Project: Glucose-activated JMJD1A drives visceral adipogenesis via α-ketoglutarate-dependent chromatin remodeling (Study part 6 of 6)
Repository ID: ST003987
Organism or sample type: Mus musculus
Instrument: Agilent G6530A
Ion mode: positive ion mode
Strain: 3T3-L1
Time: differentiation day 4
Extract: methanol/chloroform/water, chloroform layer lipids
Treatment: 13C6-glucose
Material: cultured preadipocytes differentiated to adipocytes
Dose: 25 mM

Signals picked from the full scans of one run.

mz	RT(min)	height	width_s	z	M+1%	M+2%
624.518	12.80	6.4e3	11	1	40	20
627.529	12.81	1.2e3	20	1	58	82
171.151	12.83	1.9e3	21	-	-	-
787.671	12.91	2.8e4	9	1	38	7
171.148	12.92	1.8e3	5	-	-	-
813.688	12.98	1.4e5	9	1	39	6
575.503	12.98	1.6e3	10	1	49	-
816.685	12.99	1.6e3	5	-	-	-
565.569	13.01	5.4e4	7	1	27	4
754.572	13.02	3.9e3	9	1	48	-
663.459	13.03	1.7e5	7	1	32	4
708.510	13.03	2.6e3	7	1	39	10
730.573	13.04	1.1e4	9	1	34	-
537.488	13.05	1.5e3	7	1	45	26
816.650	13.09	5.3e3	11	-	-	-
171.149	13.09	2.4e3	74	-	-	-
732.578	13.10	1.7e3	12	1	37	-
598.540	13.11	1.9e3	6	1	40	-
780.589	13.12	3.2e3	6	1	48	-
480.515	13.13	3.1e4	9	1	25	-
756.588	13.13	1.8e3	13	-	-	-
612.522	13.14	8.7e3	6	1	34	13
615.531	13.14	1.7e3	6	1	61	43
798.602	13.15	2.1e3	6	1	44	-
403.232	13.15	1.2e3	29	-	-	-
817.652	13.17	2.2e3	15	-	-	-
563.503	13.21	1.2e3	5	-	-	-
813.686	13.22	6.8e4	5	1	40	9
842.660	13.24	4.9e3	6	1	46	22
174.161	13.24	1.5e3	142	-	-	-
784.661	13.25	3.1e3	5	1	44	16
766.653	13.25	1.5e3	5	1	55	-
646.562	13.26	1.6e3	5	-	-	-
792.676	13.26	1.6e3	6	1	47	-
638.536	13.27	4.8e4	4	1	31	11
641.547	13.27	1.0e4	4	1	47	34
586.542	13.27	1.0e4	5	1	31	14
313.272	13.27	3.8e3	8	1	24	14
810.681	13.27	2.7e3	5	1	52	19
645.558	13.27	2.4e3	4	-	-	-
589.550	13.27	2.2e3	3	-	-	-
647.566	13.27	1.8e3	5	1	63	-
590.549	13.27	1.3e3	5	1	56	-
600.522	13.30	7.6e3	5	1	34	13
589.545	13.30	2.0e3	7	-	-	-
792.669	13.30	1.7e3	8	1	45	-
801.687	13.31	7.7e3	5	1	47	11
279.158	13.31	2.1e3	42	-	-	-
576.571	13.32	1.3e3	5	1	48	-
391.283	13.34	2.3e4	24	-	-	-
551.504	13.34	2.2e4	4	1	25	-
554.512	13.34	2.3e3	4	-	-	-
555.514	13.34	1.5e3	4	-	-	-
113.131	13.35	1.8e3	24	-	-	-
612.555	13.36	2.5e4	4	1	31	12
615.564	13.36	6.0e3	4	1	59	32
339.289	13.36	1.5e3	7	-	-	-
618.576	13.36	1.5e3	5	-	-	-
619.577	13.36	1.4e3	5	-	-	-
621.588	13.36	1.2e3	8	1	56	47
626.538	13.38	2.2e5	4	1	29	7
494.531	13.38	1.7e4	5	1	28	4
522.596	13.38	6.7e3	5	1	36	7
631.551	13.38	5.8e3	4	1	61	75
635.565	13.38	3.2e3	4	1	65	81
782.607	13.40	3.1e3	8	1	50	-
808.621	13.40	1.3e3	5	1	54	-
580.528	13.41	1.5e3	5	1	52	27
577.521	13.42	7.4e3	4	1	33	19
638.572	13.42	6.9e3	5	1	49	25
641.579	13.42	2.7e3	5	1	46	29
578.521	13.42	2.5e3	5	1	57	-
638.567	13.43	6.0e3	6	1	57	29
602.588	13.43	3.2e3	5	-	-	-
620.591	13.43	2.8e3	5	-	-	-
652.555	13.45	4.8e5	4	1	32	9
655.563	13.45	3.3e4	4	1	45	-
657.571	13.45	2.0e4	4	1	42	45
628.602	13.45	9.8e3	4	1	36	12
646.611	13.45	9.0e3	5	1	35	12
661.579	13.45	5.2e3	5	-	-	-
680.576	13.45	2.3e3	5	1	41	24
679.562	13.45	2.0e3	5	-	-	-
667.593	13.45	1.7e3	5	1	54	-
669.602	13.45	1.3e3	5	1	35	48
663.583	13.46	4.3e3	5	1	55	64
662.578	13.47	4.5e3	5	-	-	-
758.603	13.47	3.6e3	5	1	40	-
815.704	13.48	1.5e5	4	1	37	6
614.537	13.48	1.0e4	4	1	30	10
818.701	13.48	1.5e3	5	-	-	-
593.598	13.50	3.5e4	4	1	28	5
425.362	13.51	5.3e3	27	1	29	-
427.377	13.51	3.2e3	26	-	-	-
760.600	13.51	1.3e3	7	1	38	-
521.454	13.52	1.8e3	9	-	-	-
784.622	13.52	1.8e3	5	1	50	33
640.554	13.55	1.7e5	4	1	29	7
643.563	13.55	1.0e4	4	1	56	48
647.575	13.55	4.7e3	4	1	55	91
646.574	13.55	3.7e3	3	-	-	-
651.586	13.55	2.6e3	5	-	-	-
508.549	13.56	5.1e5	4	1	27	3
547.471	13.56	4.1e4	6	-	-	-
1016.084	13.56	8.1e3	3	1	39	20
552.579	13.56	2.3e3	5	1	45	11
1345.912	13.56	1.7e3	6	1	71	33
548.494	13.57	2.1e4	3	-	-	-
812.699	13.57	1.1e4	3	1	43	13
844.679	13.57	9.7e3	5	1	37	19
794.686	13.57	5.2e3	4	1	49	17
870.696	13.57	2.7e3	5	1	45	22
818.715	13.57	1.3e3	5	-	-	-
678.571	13.58	2.6e3	6	-	-	-
475.413	13.58	1.6e3	5	-	-	-
419.349	13.58	1.2e3	4	-	-	-
666.569	13.61	1.2e5	4	1	32	9
669.579	13.61	1.7e4	4	1	41	33
673.589	13.61	3.1e3	4	1	68	-
675.597	13.61	2.3e3	4	1	61	66
573.486	13.62	3.8e3	7	1	32	-
622.613	13.64	3.2e3	5	1	41	17
561.485	13.64	1.7e3	7	1	41	-
632.568	13.64	1.2e3	5	-	-	-
633.570	13.64	1.2e3	5	-	-	-
628.552	13.65	6.3e4	4	1	34	-
604.602	13.65	4.2e3	5	1	43	19
650.633	13.65	1.7e3	9	-	-	-
630.615	13.66	1.5e4	4	1	36	-
641.586	13.66	1.5e3	3	-	-	-
579.532	13.66	1.4e3	5	1	46	-
548.475	13.68	7.5e3	8	1	47	-
668.596	13.68	2.0e3	4	-	-	-
659.585	13.69	1.0e4	5	1	59	67
663.594	13.69	5.3e3	5	1	63	-
665.602	13.69	4.2e3	5	-	-	-
669.605	13.69	2.1e3	4	-	-	-
654.572	13.71	6.4e5	4	1	37	8
522.561	13.71	2.6e4	5	1	27	5
1373.942	13.72	1.9e3	7	1	88	33
648.630	13.74	1.1e4	5	1	39	-
632.624	13.74	2.1e3	9	-	-	-
689.613	13.75	2.4e3	5	1	57	61
693.612	13.75	1.4e3	7	1	59	53
680.586	13.76	2.5e5	4	1	34	10
685.597	13.76	8.6e3	4	1	50	49
708.604	13.76	1.5e3	6	-	-	-
707.597	13.76	1.5e3	11	-	-	-
642.566	13.79	4.2e4	4	1	33	7
618.618	13.79	1.6e3	5	1	44	22
463.447	13.83	3.8e3	4	1	27	6
668.588	13.84	1.7e5	5	1	31	6
671.594	13.84	7.8e3	5	1	45	-
675.606	13.84	2.9e3	6	1	61	77
674.601	13.84	2.8e3	5	-	-	-
706.597	13.84	2.1e3	7	-	-	-
679.618	13.84	1.8e3	5	-	-	-
678.613	13.84	1.7e3	5	-	-	-
872.710	13.85	2.4e3	7	1	60	-
1072.144	13.86	7.7e3	3	1	70	21
550.488	13.86	1.3e3	25	-	-	-
536.580	13.87	5.2e5	4	1	31	3
580.611	13.87	2.2e3	5	1	40	-
575.503	13.89	2.8e4	9	1	30	8
694.601	13.90	2.6e4	5	1	37	13
697.609	13.90	4.0e3	5	1	49	40
369.351	13.92	3.0e3	5	1	27	-
632.632	13.94	8.6e3	4	1	39	17
650.645	13.94	5.7e3	5	1	48	22
661.591	13.94	1.2e3	7	-	-	-
656.588	13.95	1.3e5	4	1	29	5
601.518	13.96	2.6e3	9	1	45	-
691.627	13.99	2.0e3	6	1	71	64
682.602	14.00	2.6e5	5	1	33	7
687.615	14.00	4.0e3	5	1	52	72
550.591	14.04	2.1e3	5	1	35	-
494.529	14.04	1.9e3	4	1	40	-
715.635	14.04	1.2e3	5	-	-	-
708.617	14.05	4.4e4	5	1	39	14
670.599	14.10	1.9e4	5	1	33	8
603.532	14.10	1.7e3	11	1	47	-
187.128	14.10	1.3e3	80	-	-	-
734.630	14.11	5.9e3	5	1	44	20
737.638	14.13	1.2e3	7	1	62	42
696.613	14.16	2.9e4	5	1	36	10
722.631	14.20	6.9e3	6	1	41	21
725.640	14.20	1.4e3	7	1	56	-
564.605	14.21	2.0e3	5	1	55	-
684.616	14.25	1.6e4	5	1	37	9
171.147	14.29	1.9e3	6	-	-	-
710.632	14.30	3.9e4	5	1	36	9
736.649	14.35	2.0e4	7	1	41	13
739.654	14.35	2.1e3	7	1	60	53
740.654	14.35	1.6e3	8	1	71	-
130.159	14.38	1.2e3	46	1	10	-
698.626	14.40	2.3e3	7	1	48	17
762.662	14.41	1.1e4	6	1	48	18
522.560	14.41	5.7e3	5	1	32	5
765.670	14.41	2.2e3	7	1	63	36
724.642	14.47	5.3e3	6	1	44	17
